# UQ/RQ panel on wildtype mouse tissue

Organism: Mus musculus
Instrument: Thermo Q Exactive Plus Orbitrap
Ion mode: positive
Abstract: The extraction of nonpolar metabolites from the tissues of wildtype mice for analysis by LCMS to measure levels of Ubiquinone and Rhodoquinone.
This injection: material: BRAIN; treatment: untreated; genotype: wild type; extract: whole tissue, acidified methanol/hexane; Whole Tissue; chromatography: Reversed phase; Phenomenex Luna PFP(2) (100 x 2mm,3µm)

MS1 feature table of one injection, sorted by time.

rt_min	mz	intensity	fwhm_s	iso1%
4.54	625.396	8.6e4	2	-
4.54	931.717	8.1e4	5	-
4.54	740.599	8.0e4	4	-
4.55	685.411	1.0e5	7	-
4.55	915.714	1.0e5	7	-
4.55	601.520	8.2e4	7	-
4.55	644.510	7.6e4	2	-
4.55	670.562	4.5e4	4	-
4.56	770.627	1.2e5	3	-
4.56	911.722	1.1e5	10	79
4.56	642.528	1.1e5	3	-
4.56	719.540	1.1e5	8	-
4.56	910.718	1.1e5	10	-
4.56	656.547	1.0e5	5	-
4.56	643.527	9.2e4	7	-
4.56	657.561	6.6e4	6	-
4.56	678.609	4.8e4	7	-
4.56	996.792	4.1e4	4	-
4.57	946.769	1.0e5	10	-
4.57	655.471	9.6e4	2	-
4.57	680.614	8.5e4	7	52
4.57	617.511	8.5e4	2	-
4.57	979.800	8.4e4	3	-
4.57	964.777	7.3e4	3	-
4.57	769.628	5.6e4	3	-
4.57	679.607	4.1e4	4	-
4.58	950.749	9.4e4	4	-
4.58	945.758	9.4e4	7	-
4.58	696.639	5.2e4	7	-
4.58	955.714	4.6e4	6	-
4.58	707.633	4.3e4	4	-
4.58	904.743	3.4e4	9	-
4.58	751.665	3.3e4	2	-
4.59	956.871	8.5e4	4	-
4.59	858.666	6.7e4	5	-
4.59	775.592	3.9e4	4	-
4.59	689.621	3.0e4	6	-
4.59	692.623	2.9e4	6	-
4.60	688.497	2.8e4	3	-
4.63	923.711	8.0e4	3	-
4.63	688.626	4.1e4	5	-
4.63	968.735	3.6e4	4	-
4.64	917.720	7.9e4	17	-
4.64	890.729	4.6e4	7	-
4.65	936.761	9.2e4	10	-
4.65	720.649	7.7e4	4	52
4.65	785.664	5.6e4	4	-
4.65	943.728	5.6e4	5	-
4.65	874.755	4.3e4	7	-
4.65	716.550	3.2e4	5	-
4.65	957.704	2.7e4	6	-
4.66	916.743	1.2e5	5	-
4.66	897.734	8.0e4	6	-
4.66	948.788	7.4e4	5	-
4.66	679.458	7.2e4	5	-
4.66	941.701	7.1e4	10	-
4.66	947.775	6.6e4	7	-
4.66	831.711	6.5e4	10	-
4.66	802.688	6.1e4	7	-
4.66	964.787	6.1e4	4	-
4.66	913.731	5.4e4	17	-
4.66	747.559	4.8e4	6	-
4.66	723.506	4.1e4	2	-
4.66	970.756	3.4e4	3	-
4.66	689.511	2.6e4	7	-
4.67	629.570	8.3e4	4	-
4.67	872.723	8.1e4	5	-
4.67	869.668	7.9e4	6	-
4.67	676.612	7.4e4	5	54
4.67	935.751	7.1e4	4	-
4.67	778.701	6.3e4	5	69
4.67	877.687	6.0e4	4	-
4.67	980.809	5.7e4	8	-
4.67	635.456	3.0e4	4	-
4.67	631.538	2.7e4	5	-
4.68	618.560	9.2e4	6	51
4.69	644.586	6.0e4	4	-
4.69	702.626	4.4e4	5	39
4.69	633.418	2.4e4	5	-
4.70	775.554	1.1e5	4	-
4.70	806.405	8.8e4	2	-
4.70	766.535	8.5e4	5	50
4.70	663.757	8.1e4	4	43
4.70	706.499	7.9e4	3	60
4.70	844.643	7.0e4	4	-
4.70	797.380	7.0e4	3	-
4.70	732.940	6.9e4	2	-
4.70	680.236	6.5e4	3	-
4.70	708.251	6.2e4	2	-
4.70	704.404	6.0e4	4	-
4.70	766.381	5.1e4	3	67
4.70	796.375	4.5e4	2	-
4.70	681.726	3.9e4	4	-
4.70	784.536	3.7e4	5	-
4.70	808.564	3.6e4	7	-
4.70	780.566	3.5e4	7	-
4.70	790.548	3.1e4	3	-
4.70	818.577	3.0e4	4	-
4.71	615.623	9.3e4	7	-
4.71	861.617	8.7e4	2	-
4.71	721.505	7.2e4	5	-
4.71	863.641	6.4e4	5	-
4.71	663.153	6.3e4	4	45
4.71	633.636	5.6e4	9	-
4.71	791.540	5.4e4	6	-
4.71	734.663	4.6e4	4	49
4.71	798.368	4.4e4	4	-
4.71	621.435	3.5e4	9	-
4.71	614.483	3.5e4	43	-
4.71	694.492	3.2e4	6	-
4.71	773.445	2.6e4	9	-
4.72	947.692	8.1e4	4	-
4.72	757.595	5.4e4	4	-
4.72	674.506	3.2e4	4	-
4.72	749.544	2.5e4	7	-
4.73	925.714	1.2e5	26	-
4.73	853.677	1.1e5	10	-
4.73	951.727	7.7e4	6	-
4.73	787.600	7.7e4	5	-
4.73	788.629	7.7e4	4	-
4.73	926.731	7.7e4	14	-
4.73	869.689	6.6e4	4	-
4.73	899.719	5.6e4	13	-
4.73	854.716	5.6e4	10	-
4.73	957.737	5.4e4	9	-
4.73	650.642	5.2e4	11	45
4.73	819.583	4.8e4	6	-
4.73	754.564	4.4e4	4	-
4.73	971.752	3.6e4	9	-
4.73	675.509	2.9e4	4	-
4.73	959.726	2.7e4	2	-
4.74	734.550	1.0e5	4	-
4.74	842.707	7.6e4	13	-
4.74	923.726	6.4e4	3	-
4.74	955.751	4.3e4	13	-
4.74	965.696	3.9e4	4	-
4.74	605.522	3.7e4	4	-
4.74	905.574	3.5e4	9	-
4.74	616.588	3.5e4	3	-
4.74	858.642	2.8e4	5	-
4.74	985.755	2.5e4	7	-
4.75	632.580	7.2e4	2	41
4.75	658.602	6.5e4	5	-
4.75	952.766	5.8e4	2	-
4.75	600.561	5.2e4	4	-
4.76	690.629	9.7e4	6	53
4.76	817.711	5.4e4	2	-
4.76	978.797	3.5e4	7	-
4.76	780.708	3.3e4	11	-
4.76	970.763	3.3e4	6	-
4.77	815.707	9.8e4	10	-
4.77	843.721	6.4e4	5	-
4.77	840.699	5.9e4	7	-
4.77	929.745	5.1e4	9	-
4.77	778.712	3.2e4	5	-
4.77	956.747	3.1e4	4	-
4.77	689.523	3.0e4	9	-
4.78	918.741	1.0e5	7	-
4.78	949.704	9.4e4	7	71
4.78	897.718	7.7e4	5	-
4.78	865.672	7.3e4	15	-
4.78	748.683	6.5e4	4	-
4.78	841.695	5.4e4	9	-
4.78	881.670	5.1e4	16	-
4.78	871.683	4.8e4	5	-
4.78	754.573	4.7e4	4	-
4.78	901.713	4.7e4	7	-
4.78	732.561	4.6e4	9	-
4.78	731.589	4.3e4	4	-
4.78	625.613	3.8e4	9	-
4.78	749.676	3.5e4	6	-
4.78	689.531	3.5e4	4	-
4.78	617.506	3.1e4	2	-
4.78	664.619	2.7e4	4	-
4.79	936.785	1.1e5	3	-
4.79	915.732	9.0e4	5	81
4.79	927.730	7.8e4	23	-
4.79	729.565	7.5e4	87	-
4.79	967.752	6.7e4	4	66
4.79	755.571	6.5e4	6	-
4.79	938.787	4.9e4	5	-
4.79	724.615	4.3e4	4	-
4.79	636.635	3.6e4	4	-
4.79	886.735	3.5e4	4	-
4.79	775.583	3.4e4	4	-
4.79	725.610	3.3e4	6	-
4.79	873.755	3.0e4	5	-
4.79	974.795	2.6e4	9	-
4.79	774.687	2.5e4	3	-
4.80	941.736	1.1e5	6	73
4.80	962.806	7.7e4	5	54
4.80	628.602	7.7e4	13	-
4.80	953.749	5.2e4	15	-
4.80	878.733	5.0e4	5	-
4.80	884.718	4.7e4	9	-
4.80	781.582	4.4e4	4	-
4.80	698.602	3.4e4	8	-
4.80	631.540	3.2e4	5	-
4.80	751.643	2.6e4	2	-
4.81	972.779	3.3e4	11	70
